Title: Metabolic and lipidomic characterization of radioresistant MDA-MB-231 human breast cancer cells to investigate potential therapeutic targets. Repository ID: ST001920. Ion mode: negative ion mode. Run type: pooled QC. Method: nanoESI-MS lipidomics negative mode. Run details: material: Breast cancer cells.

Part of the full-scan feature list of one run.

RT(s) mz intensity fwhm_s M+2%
72 566.1 7.9e3 8 -
72 561.1 7.1e3 10 -
72 585.0 1.3e4 4 -
72 562.2 7.9e3 4 -
72 787.5 6.0e3 3 -
73 561.6 6.7e3 2 -
73 785.3 7.9e3 4 -
73 558.9 6.7e3 9 -
73 587.1 8.8e3 3 -
73 788.4 1.0e4 7 -
74 787.1 8.0e3 5 -
74 566.3 6.6e3 2 -
74 610.3 6.6e3 10 -
74 535.9 7.5e3 3 -
74 565.2 1.1e4 1 -
74 608.9 6.4e3 17 -
74 583.2 6.0e3 6 -
75 561.2 7.8e3 7 -
75 584.0 7.6e3 5 -
75 563.0 1.7e4 7 -
75 585.7 6.7e3 4 -
75 584.9 1.4e4 10 -
75 747.5 6.5e3 5 -
75 610.7 6.3e3 18 -
75 785.5 9.6e3 2 -
75 568.1 6.0e3 10 -
76 564.2 1.2e4 17 -
76 786.0 1.2e4 5 -
76 585.2 1.2e4 6 -
76 594.1 1.1e4 10 -
76 760.2 7.5e3 10 -
76 536.0 7.2e3 17 -
76 561.6 6.1e3 1 -
76 788.0 1.0e4 5 -
76 586.6 7.6e3 7 -
76 561.6 8.6e3 22 -
76 596.1 6.1e3 7 -
76 584.5 1.2e4 2 -
76 565.0 1.3e4 11 -
76 788.4 1.1e4 7 -
76 586.9 8.2e3 19 -
76 610.5 6.5e3 13 -
77 566.1 8.5e3 14 -
77 785.6 1.0e4 5 -
77 786.0 1.3e4 12 -
77 760.2 8.4e3 8 -
77 536.6 7.6e3 5 -
77 787.6 6.3e3 3 -
77 583.0 6.2e3 6 -
77 785.3 7.5e3 2 -
78 564.4 1.3e4 16 -
78 562.2 8.8e3 9 -
78 594.6 6.4e3 1 -
78 584.5 1.1e4 1 -
78 535.0 9.2e3 15 -
78 568.2 6.5e3 11 -
79 564.2 1.1e4 1 -
79 560.8 6.4e3 4 -
79 584.9 1.4e4 7 -
79 537.2 1.3e4 3 -
79 885.6 1.0e4 9 -
79 559.0 6.5e3 8 -
79 615.9 6.4e3 5 -
79 535.0 8.9e3 10 -
79 534.6 6.2e3 1 -
79 584.4 1.1e4 6 -
80 586.8 7.8e3 20 -
80 564.5 1.0e4 6 -
80 788.3 1.1e4 7 -
80 566.4 6.8e3 1 -
80 537.0 1.3e4 14 -
80 584.7 1.2e4 2 -
80 887.6 6.4e3 4 -
80 561.3 7.7e3 7 -
80 563.2 1.7e4 2 -
80 586.0 7.4e3 22 -
80 561.7 6.2e3 3 -
81 536.6 8.4e3 1 -
81 786.7 1.0e4 7 -
81 585.2 1.1e4 2 -
81 584.0 7.0e3 6 -
81 583.0 6.4e3 10 -
82 786.2 1.3e4 10 -
82 536.1 6.9e3 13 -
82 536.1 7.2e3 12 -
82 582.4 6.0e3 19 -
82 560.9 6.6e3 4 -
82 885.7 7.5e3 1 -
82 596.2 6.3e3 7 -
82 564.0 1.1e4 5 -
82 535.2 9.5e3 4 -
83 565.5 8.6e3 2 -
83 760.3 8.0e3 6 -
83 747.6 6.4e3 8 -
83 760.3 7.9e3 8 -
83 562.0 9.2e3 10 -
83 788.5 9.8e3 6 -
83 558.9 6.6e3 10 -
84 759.7 6.8e3 6 -
84 584.4 1.2e4 9 -
84 586.2 8.2e3 6 -
84 564.1 1.2e4 4 -
84 885.5 8.5e3 4 -
84 788.4 1.1e4 7 -
84 608.2 6.5e3 13 -
84 786.5 1.0e4 5 -
84 594.4 7.1e3 1 -
84 534.6 6.7e3 1 -
85 566.1 8.4e3 6 -
85 563.0 1.8e4 10 -
85 594.2 1.1e4 6 -
85 609.0 6.6e3 7 -
85 608.6 6.4e3 1 -
85 610.9 6.4e3 19 -
85 785.3 6.7e3 2 -
86 562.1 8.9e3 8 -
86 559.0 6.3e3 10 -
86 565.0 1.3e4 12 -
86 536.3 9.6e3 8 -
86 787.6 6.6e3 4 -
86 788.6 9.4e3 2 -
86 885.6 8.5e3 4 -
86 807.8 6.8e3 24 -
86 564.1 1.2e4 5 -
86 594.1 1.0e4 9 -
87 564.9 1.0e4 1 -
87 535.1 1.0e4 11 -
87 536.6 8.0e3 1 -
87 610.8 6.3e3 16 -
87 560.8 6.6e3 7 -
88 584.9 1.4e4 6 -
88 785.6 9.9e3 2 -
88 566.2 8.3e3 8 -
88 585.4 9.7e3 1 -
88 583.4 6.1e3 4 -
88 785.7 1.1e4 7 -
88 534.7 7.3e3 2 -
89 562.3 8.6e3 3 -
89 535.3 8.5e3 2 -
89 786.0 1.2e4 21 -
89 785.3 8.0e3 2 -
89 747.6 6.1e3 4 -
89 760.3 8.2e3 3 -
89 788.1 1.1e4 15 -
89 559.0 6.9e3 14 -
89 616.0 6.0e3 8 -
89 561.4 7.9e3 15 -
89 562.9 1.8e4 12 -
89 565.9 7.8e3 2 -
89 561.5 6.7e3 1 -
90 584.7 1.3e4 6 -
90 537.3 1.2e4 3 -
90 563.8 1.0e4 1 -
90 587.0 9.3e3 13 -
90 565.0 1.3e4 7 -
90 760.3 8.1e3 12 -
90 583.9 8.0e3 6 -
91 788.5 1.1e4 6 -
91 786.4 1.1e4 3 -
91 584.9 1.5e4 17 -
91 564.0 1.1e4 7 -
91 560.9 7.3e3 8 -
91 562.5 1.1e4 1 -
91 578.0 6.0e3 8 -
91 785.2 7.1e3 7 -
91 561.9 8.8e3 7 -
91 608.7 6.6e3 9 -
92 747.6 6.0e3 2 -
92 536.5 1.0e4 2 -
92 586.4 7.3e3 17 -
92 584.4 1.2e4 9 -
92 596.2 6.6e3 10 -
92 565.2 1.1e4 1 -
92 565.0 1.2e4 3 -
92 760.0 7.2e3 4 -
92 585.4 8.7e3 2 -
93 785.7 1.0e4 10 -
93 786.9 9.2e3 21 -
93 760.3 8.2e3 12 -
93 559.2 6.3e3 8 -
94 586.7 8.1e3 6 -
94 564.9 1.2e4 7 -
94 566.2 7.8e3 4 -
94 561.5 6.4e3 2 -
95 563.0 1.9e4 21 -
95 885.6 8.0e3 6 -
95 535.5 8.1e3 3 -
95 787.3 6.6e3 5 -
95 787.0 9.2e3 17 -
95 535.1 1.1e4 5 -
95 539.1 6.0e3 6 -
95 610.9 6.0e3 21 -
95 610.3 7.4e3 12 -
95 582.8 6.2e3 5 -
95 537.0 1.3e4 18 -
95 565.2 1.2e4 1 -
96 564.0 1.3e4 7 -
96 535.0 9.9e3 4 -
96 594.2 9.5e3 4 -
96 561.7 8.0e3 14 -
